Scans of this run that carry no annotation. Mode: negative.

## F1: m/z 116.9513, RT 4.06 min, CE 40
large [above 25% of base peak] at m/z 99.9247.
medium [5-25%] at m/z 100.9249, 116.9543.

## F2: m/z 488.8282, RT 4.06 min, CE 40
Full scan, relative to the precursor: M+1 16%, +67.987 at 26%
large [above 25% of base peak] at m/z 70.0047, 102.9661, 218.2362, 218.2465, 224.7795, 352.8531, 404.7704.

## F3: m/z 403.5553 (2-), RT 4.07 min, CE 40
large [above 25% of base peak] at m/z 78.9579, 134.0460, 222.2627, 267.2321.
medium [5-25%] at m/z 102.0077, 117.9798, 129.9223, 152.9944, 184.3586, 268.2360, 271.7514.

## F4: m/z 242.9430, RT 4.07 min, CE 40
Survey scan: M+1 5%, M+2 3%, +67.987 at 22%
large [above 25% of base peak] at m/z 146.9601, 174.9551, 221.0509.
medium [5-25%] at m/z 118.9651.

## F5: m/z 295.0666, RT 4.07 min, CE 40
large [above 25% of base peak] at m/z 132.9302, 147.0043, 151.9757, 158.9778, 223.9361, 250.8412, 282.8303.

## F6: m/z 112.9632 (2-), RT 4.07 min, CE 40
large [above 25% of base peak] at m/z 68.9945.
medium [5-25%] at m/z 218.8801.
small [below 5%] at m/z 69.0333, 84.9894, 85.0280, 97.9301.

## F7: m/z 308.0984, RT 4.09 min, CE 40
large [above 25% of base peak] at m/z 87.0075, 87.9241, 103.9192, 181.8971, 183.9121, 193.8593, 243.8795, 261.8906.
medium [5-25%] at m/z 173.8699, 175.8491, 195.8747, 217.8596, 220.1082, 223.8681, 224.7718, 249.8115, 263.8640, 294.1638.

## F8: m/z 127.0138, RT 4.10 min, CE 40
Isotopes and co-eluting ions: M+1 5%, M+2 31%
large [above 25% of base peak] at m/z 127.0136.
medium [5-25%] at m/z 83.0124, 86.0238, 99.0073, 100.0394.
small [below 5%] at m/z 55.0179, 77.0472.

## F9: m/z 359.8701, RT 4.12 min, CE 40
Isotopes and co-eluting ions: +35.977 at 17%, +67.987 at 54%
large [above 25% of base peak] at m/z 51.4923, 58.0999, 61.5439, 65.6446, 85.5654, 93.7696, 93.8311, 156.5647, 219.3959, 224.7681, 224.7898, 233.0081.

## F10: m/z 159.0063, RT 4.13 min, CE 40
large [above 25% of base peak] at m/z 102.9875, 130.9824.
medium [5-25%] at m/z 70.9976, 86.9925, 97.0646, 114.9873, 127.8690, 131.9833.
small [below 5%] at m/z 59.0124, 64.9303, 68.9945, 71.0125, 87.0070, 92.9939, 99.0074, 99.9246, 141.8672, 144.0051.

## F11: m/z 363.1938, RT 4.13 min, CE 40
large [above 25% of base peak] at m/z 99.9247, 224.7818, 227.2014, 248.0455.

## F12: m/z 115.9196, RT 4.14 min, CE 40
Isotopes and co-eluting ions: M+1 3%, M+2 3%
large [above 25% of base peak] at m/z 99.9247, 115.9197.
small [below 5%] at m/z 73.0283, 99.9454, 100.9248.

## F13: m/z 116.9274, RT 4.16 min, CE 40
large [above 25% of base peak] at m/z 116.9276.
medium [5-25%] at m/z 99.9246.
small [below 5%] at m/z 100.9247.

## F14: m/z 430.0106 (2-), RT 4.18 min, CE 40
large [above 25% of base peak] at m/z 78.9578, 221.1287, 221.1548.
medium [5-25%] at m/z 69.1445, 95.1588, 98.1420, 101.2096, 182.0871, 259.0903, 388.4117, 404.7435, 432.6886, 679.7737.

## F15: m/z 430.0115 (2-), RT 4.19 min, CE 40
large [above 25% of base peak] at m/z 78.9578, 220.6790, 220.7045.
medium [5-25%] at m/z 89.8937, 92.5074, 106.6499, 236.5458, 357.9332, 685.0013.

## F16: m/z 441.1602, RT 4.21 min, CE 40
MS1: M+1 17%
large [above 25% of base peak] at m/z 52.5930, 141.3187, 144.1161, 151.7713, 207.4158, 223.4534, 277.7582.

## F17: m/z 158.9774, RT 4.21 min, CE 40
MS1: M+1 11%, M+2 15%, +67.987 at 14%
large [above 25% of base peak] at m/z 102.9875, 130.9824.
medium [5-25%] at m/z 70.9976, 86.9924, 97.0646, 114.9881, 127.8689, 131.9835, 158.9775.
small [below 5%] at m/z 59.0128, 68.9942, 71.0126, 75.0079, 87.0081, 99.9249, 113.0962, 115.0755, 141.8665.

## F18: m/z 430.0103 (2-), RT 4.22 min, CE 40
large [above 25% of base peak] at m/z 78.9578, 219.0549.
medium [5-25%] at m/z 67.6435, 124.2521, 194.9514, 195.9526, 198.6772, 372.2350, 767.0748.

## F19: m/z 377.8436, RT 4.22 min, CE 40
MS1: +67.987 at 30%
large [above 25% of base peak] at m/z 219.2040.
medium [5-25%] at m/z 50.9058, 197.8746, 334.9471.

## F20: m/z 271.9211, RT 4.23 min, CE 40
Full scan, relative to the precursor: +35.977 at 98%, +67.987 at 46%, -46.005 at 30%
large [above 25% of base peak] at m/z 73.0562, 98.8788, 164.1507, 225.9150.

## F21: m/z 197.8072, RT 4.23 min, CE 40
large [above 25% of base peak] at m/z 103.9189, 160.8410, 162.8382, 197.8073.
medium [5-25%] at m/z 98.9554, 122.8930, 123.9008, 141.9115, 142.9454, 169.9067.
small [below 5%] at m/z 61.9872, 87.9239, 108.9347, 114.9505, 141.9493, 169.9445, 170.9402, 183.9113.

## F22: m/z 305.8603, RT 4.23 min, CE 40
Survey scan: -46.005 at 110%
large [above 25% of base peak] at m/z 102.9706, 134.1221, 247.8103, 281.9978, 302.1883.

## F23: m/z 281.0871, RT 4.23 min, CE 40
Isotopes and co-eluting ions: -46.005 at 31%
large [above 25% of base peak] at m/z 67.0634, 67.9164, 103.9193, 134.8936, 224.2565, 224.7712, 224.7927, 227.1743.

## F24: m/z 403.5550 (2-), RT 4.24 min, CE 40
large [above 25% of base peak] at m/z 78.9581, 219.6127, 267.2329.
medium [5-25%] at m/z 56.2040, 66.5192, 82.4704, 87.3442, 134.0457, 261.8885, 303.4399, 315.2784, 366.0493, 383.3820, 724.5958.

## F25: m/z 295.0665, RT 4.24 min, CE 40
large [above 25% of base peak] at m/z 111.9438, 158.9779, 224.7716, 266.8315, 282.8307, 283.8335.
medium [5-25%] at m/z 139.9494.

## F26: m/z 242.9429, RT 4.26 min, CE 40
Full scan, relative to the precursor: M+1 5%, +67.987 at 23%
large [above 25% of base peak] at m/z 146.9600, 174.9553.
medium [5-25%] at m/z 116.9271, 118.9651.
small [below 5%] at m/z 54.0356, 233.9620.

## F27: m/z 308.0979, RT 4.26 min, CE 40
large [above 25% of base peak] at m/z 87.0074, 87.9240, 103.9192, 181.8965, 183.9120, 193.8596, 217.8594, 243.8787, 261.8897.
medium [5-25%] at m/z 52.0831, 112.8867, 113.0567, 195.8752, 225.8678, 241.0861, 249.8101, 251.8257.

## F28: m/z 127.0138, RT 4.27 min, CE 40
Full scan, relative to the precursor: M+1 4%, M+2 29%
large [above 25% of base peak] at m/z 127.0136.
medium [5-25%] at m/z 86.0233, 99.0074, 100.0393.
small [below 5%] at m/z 85.0279.

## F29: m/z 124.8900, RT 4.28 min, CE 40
large [above 25% of base peak] at m/z 69.0334, 97.0283, 124.8912.

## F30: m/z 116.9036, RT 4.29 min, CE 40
large [above 25% of base peak] at m/z 99.9247.
medium [5-25%] at m/z 100.9248.

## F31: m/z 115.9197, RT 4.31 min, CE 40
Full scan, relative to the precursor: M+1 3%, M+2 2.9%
large [above 25% of base peak] at m/z 99.9247, 115.9197.
small [below 5%] at m/z 73.0285, 100.9247.

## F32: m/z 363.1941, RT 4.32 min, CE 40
large [above 25% of base peak] at m/z 97.1062, 99.9244, 124.0527, 202.9276, 227.2014, 323.6627.
medium [5-25%] at m/z 345.3503.

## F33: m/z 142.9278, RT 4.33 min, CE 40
large [above 25% of base peak] at m/z 75.0075.
medium [5-25%] at m/z 58.9420, 113.9252.

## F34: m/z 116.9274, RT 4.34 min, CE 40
large [above 25% of base peak] at m/z 116.9277.
medium [5-25%] at m/z 99.9246.
small [below 5%] at m/z 100.9248.

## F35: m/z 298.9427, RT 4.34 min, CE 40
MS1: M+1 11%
large [above 25% of base peak] at m/z 298.9429.
medium [5-25%] at m/z 79.9562, 189.9694, 238.0956.

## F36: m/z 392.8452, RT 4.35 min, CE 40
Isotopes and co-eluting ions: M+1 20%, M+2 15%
large [above 25% of base peak] at m/z 190.8724, 221.5954, 278.8516.
medium [5-25%] at m/z 50.6572, 65.4910, 79.1230, 122.3831, 188.4623, 242.6046, 303.0430.

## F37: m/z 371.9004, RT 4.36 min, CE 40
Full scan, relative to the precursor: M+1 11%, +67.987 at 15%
large [above 25% of base peak] at m/z 70.9898, 162.7940, 219.2540, 224.7809, 235.9263, 271.2950, 357.2019.

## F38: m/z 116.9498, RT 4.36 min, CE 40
large [above 25% of base peak] at m/z 99.9246.
medium [5-25%] at m/z 100.9247, 116.9486.

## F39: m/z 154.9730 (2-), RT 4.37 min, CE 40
large [above 25% of base peak] at m/z 87.0077, 96.9591, 110.9832, 111.0441, 112.0153, 126.9027, 140.0102, 154.9731, 220.6978.
medium [5-25%] at m/z 66.9429, 66.9930, 81.0334, 88.7490, 95.0133, 96.9685, 113.0431, 123.0075, 248.8885.

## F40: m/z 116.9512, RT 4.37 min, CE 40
large [above 25% of base peak] at m/z 99.9246.
medium [5-25%] at m/z 100.9248, 116.9541.

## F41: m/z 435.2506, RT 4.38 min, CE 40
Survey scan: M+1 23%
large [above 25% of base peak] at m/z 267.2316.
medium [5-25%] at m/z 78.9577, 94.0309, 121.9484, 127.8490, 134.8770, 146.8495, 152.9540, 306.3682, 379.4382.

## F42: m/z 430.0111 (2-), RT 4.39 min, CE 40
large [above 25% of base peak] at m/z 77.9969, 78.9577, 221.5594.
medium [5-25%] at m/z 63.6279, 87.7610, 102.7810, 109.1233, 115.0418, 127.6705, 143.4428, 143.9529, 220.6858, 232.9047, 354.1198.

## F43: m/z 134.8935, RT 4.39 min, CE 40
large [above 25% of base peak] at m/z 134.8935.
small [below 5%] at m/z 72.0780, 75.0075, 87.0074, 99.9244.

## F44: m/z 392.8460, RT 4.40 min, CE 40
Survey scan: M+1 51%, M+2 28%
large [above 25% of base peak] at m/z 146.8823, 219.0333, 219.0492, 224.7753, 224.7961, 278.8526, 291.1912.

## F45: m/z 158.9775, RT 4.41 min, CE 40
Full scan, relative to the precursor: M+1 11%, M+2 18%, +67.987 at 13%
large [above 25% of base peak] at m/z 102.9874, 130.9824.
medium [5-25%] at m/z 70.9978, 86.9923, 114.9873.
small [below 5%] at m/z 59.0127, 75.0076, 97.0648, 99.0073, 99.9248, 100.9255, 103.9886, 115.0750, 127.8694, 131.9838, 141.8672, 141.8894, 158.9777.

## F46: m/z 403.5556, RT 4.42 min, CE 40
large [above 25% of base peak] at m/z 78.9578, 267.2328.
medium [5-25%] at m/z 57.8895, 152.9947, 158.9246, 166.1286, 213.1880, 292.6792.

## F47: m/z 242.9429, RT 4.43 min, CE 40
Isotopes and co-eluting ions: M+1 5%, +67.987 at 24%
large [above 25% of base peak] at m/z 146.9600, 174.9552.
medium [5-25%] at m/z 116.9275, 118.9649, 130.9427.
small [below 5%] at m/z 85.1163, 114.8961, 138.9972.

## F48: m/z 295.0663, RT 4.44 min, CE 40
large [above 25% of base peak] at m/z 63.9292, 158.9783, 164.9261, 172.1784, 224.7805, 250.8397, 282.8297, 283.8331.

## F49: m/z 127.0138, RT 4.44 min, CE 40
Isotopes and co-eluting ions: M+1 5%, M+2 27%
large [above 25% of base peak] at m/z 127.0135.
medium [5-25%] at m/z 86.0235, 99.0074.
small [below 5%] at m/z 98.8998, 112.0154, 122.8919.

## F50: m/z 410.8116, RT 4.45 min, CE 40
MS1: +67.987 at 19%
large [above 25% of base peak] at m/z 64.4903, 136.9090, 221.5992.
medium [5-25%] at m/z 55.7777, 58.2224.

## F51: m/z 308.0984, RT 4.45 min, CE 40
large [above 25% of base peak] at m/z 87.0075, 87.9243, 103.9192, 181.8964, 183.9121, 193.8599, 217.8601, 220.1213, 243.8798, 249.8113, 261.8913, 289.8868.
medium [5-25%] at m/z 98.0601, 105.9344, 175.8495, 176.9543, 239.9030, 263.8665.

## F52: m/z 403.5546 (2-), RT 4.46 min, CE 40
large [above 25% of base peak] at m/z 78.9577, 221.5507, 267.2326.
medium [5-25%] at m/z 75.9256, 88.9717, 122.9055, 134.0457, 152.9950, 599.7668.

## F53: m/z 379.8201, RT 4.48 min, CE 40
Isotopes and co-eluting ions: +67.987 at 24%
large [above 25% of base peak] at m/z 88.0707, 92.9215, 165.1794, 212.9174, 219.1694, 219.2106, 224.7788, 265.8271, 322.3683, 363.2483.

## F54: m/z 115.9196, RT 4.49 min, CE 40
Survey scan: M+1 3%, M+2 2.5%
large [above 25% of base peak] at m/z 99.9246, 115.9196.
small [below 5%] at m/z 73.0284, 99.9450, 100.9248.

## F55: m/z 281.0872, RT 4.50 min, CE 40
large [above 25% of base peak] at m/z 103.9187, 219.3815.
medium [5-25%] at m/z 89.1858.

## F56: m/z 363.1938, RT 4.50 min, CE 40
large [above 25% of base peak] at m/z 99.9244, 202.9284, 224.7910, 227.2014.
medium [5-25%] at m/z 88.8938, 115.9192, 152.9946, 316.8684.

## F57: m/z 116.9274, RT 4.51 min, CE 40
large [above 25% of base peak] at m/z 116.9276.
medium [5-25%] at m/z 99.9246.
small [below 5%] at m/z 100.9248.

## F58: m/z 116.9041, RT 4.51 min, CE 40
large [above 25% of base peak] at m/z 99.9246.
medium [5-25%] at m/z 100.9247, 116.9033.

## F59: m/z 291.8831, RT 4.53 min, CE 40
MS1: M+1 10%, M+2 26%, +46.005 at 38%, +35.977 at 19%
large [above 25% of base peak] at m/z 54.9884, 87.9239, 103.9190, 107.0928, 111.0260, 112.9832, 115.9195, 151.1309, 223.2494, 223.2707, 230.7542, 233.8773, 263.8695.

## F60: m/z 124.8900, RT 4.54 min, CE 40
large [above 25% of base peak] at m/z 57.9784, 124.8909.

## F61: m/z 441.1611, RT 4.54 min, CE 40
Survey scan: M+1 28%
large [above 25% of base peak] at m/z 221.5499, 272.6449.
medium [5-25%] at m/z 51.6805, 64.9315, 118.6231, 149.2066, 296.9138.

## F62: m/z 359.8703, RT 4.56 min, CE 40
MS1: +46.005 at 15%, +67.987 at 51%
large [above 25% of base peak] at m/z 176.0403, 219.0439, 224.7716, 224.7934.

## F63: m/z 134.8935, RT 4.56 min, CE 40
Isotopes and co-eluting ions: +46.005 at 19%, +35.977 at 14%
large [above 25% of base peak] at m/z 134.8935.
small [below 5%] at m/z 54.0100, 75.0076, 99.9246.

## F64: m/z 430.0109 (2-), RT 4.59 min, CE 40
large [above 25% of base peak] at m/z 62.1539, 70.2785, 71.7119, 73.1651, 78.9578, 166.2995, 218.6806, 218.7086, 218.7485, 224.7727, 224.7950, 390.6815, 718.9858.

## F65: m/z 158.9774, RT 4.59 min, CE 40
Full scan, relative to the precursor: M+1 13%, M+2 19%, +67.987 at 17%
large [above 25% of base peak] at m/z 102.9875, 130.9824.
medium [5-25%] at m/z 86.9922, 97.0644, 114.9874, 127.8692, 131.9838.
small [below 5%] at m/z 70.9976, 71.0125, 85.0283, 86.0000, 92.9945, 99.9246, 103.9878, 122.8931, 141.8668, 146.1117, 158.9771.

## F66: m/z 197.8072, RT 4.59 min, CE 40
large [above 25% of base peak] at m/z 103.9189, 160.8411, 162.8381, 197.8073.
medium [5-25%] at m/z 87.9240, 114.9501, 122.8930, 123.9011, 141.9109, 142.9451, 169.9069.
small [below 5%] at m/z 61.9871, 97.9594, 98.9553, 108.9130, 108.9341, 141.9485, 170.9401.

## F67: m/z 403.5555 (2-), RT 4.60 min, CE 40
large [above 25% of base peak] at m/z 78.9579, 219.0483, 219.0742, 267.2326.
medium [5-25%] at m/z 57.7427, 61.0177, 62.2028, 63.7676, 66.5089, 71.0378, 107.9962, 134.0463, 207.3238, 312.0700.

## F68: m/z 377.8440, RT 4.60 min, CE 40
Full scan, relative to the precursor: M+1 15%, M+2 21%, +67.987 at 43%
large [above 25% of base peak] at m/z 77.0807, 111.9007, 127.1647, 141.0318, 219.1953, 224.7680, 224.7912, 268.3011, 285.7187, 342.2714.

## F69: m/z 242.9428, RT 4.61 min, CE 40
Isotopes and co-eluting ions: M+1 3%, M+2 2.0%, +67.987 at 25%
large [above 25% of base peak] at m/z 146.9601, 174.9553.
medium [5-25%] at m/z 116.9276, 118.9648.
small [below 5%] at m/z 141.8269, 160.9074, 185.0588.

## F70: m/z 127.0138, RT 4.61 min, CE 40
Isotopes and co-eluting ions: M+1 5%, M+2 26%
large [above 25% of base peak] at m/z 127.0136.
medium [5-25%] at m/z 86.0234, 99.0073, 100.0396.
small [below 5%] at m/z 82.9883.

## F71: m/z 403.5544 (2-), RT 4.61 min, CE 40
large [above 25% of base peak] at m/z 78.9577, 152.9944, 220.2619, 267.2336, 403.5561.
medium [5-25%] at m/z 61.3101, 88.7282, 103.4636, 126.3873, 134.0463, 158.9255, 220.2882, 326.7753, 651.0992.

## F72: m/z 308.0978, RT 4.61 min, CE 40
large [above 25% of base peak] at m/z 87.0077, 87.9243, 103.9190, 183.9121, 219.1900, 219.2169, 243.8799, 261.8905.
medium [5-25%] at m/z 60.9231, 104.9524, 173.0263, 173.8690, 175.8502, 181.8965, 193.8594, 217.8603.

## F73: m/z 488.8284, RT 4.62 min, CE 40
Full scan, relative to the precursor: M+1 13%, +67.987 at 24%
large [above 25% of base peak] at m/z 62.9992, 146.9379, 352.8532, 355.0517.

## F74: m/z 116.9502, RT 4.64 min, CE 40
large [above 25% of base peak] at m/z 99.9246.
medium [5-25%] at m/z 100.9247, 116.9483.

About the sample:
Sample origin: Edwardsiella tarda
MS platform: Agilent 6470A
Preparation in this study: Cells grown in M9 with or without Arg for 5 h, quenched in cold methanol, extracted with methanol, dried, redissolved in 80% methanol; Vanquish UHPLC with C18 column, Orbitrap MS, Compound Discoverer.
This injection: strain: ATCC 15947; material: Bacterial cells; time: 5 h; treatment: exogenous L-arginine; medium: M9 minimal medium
Project: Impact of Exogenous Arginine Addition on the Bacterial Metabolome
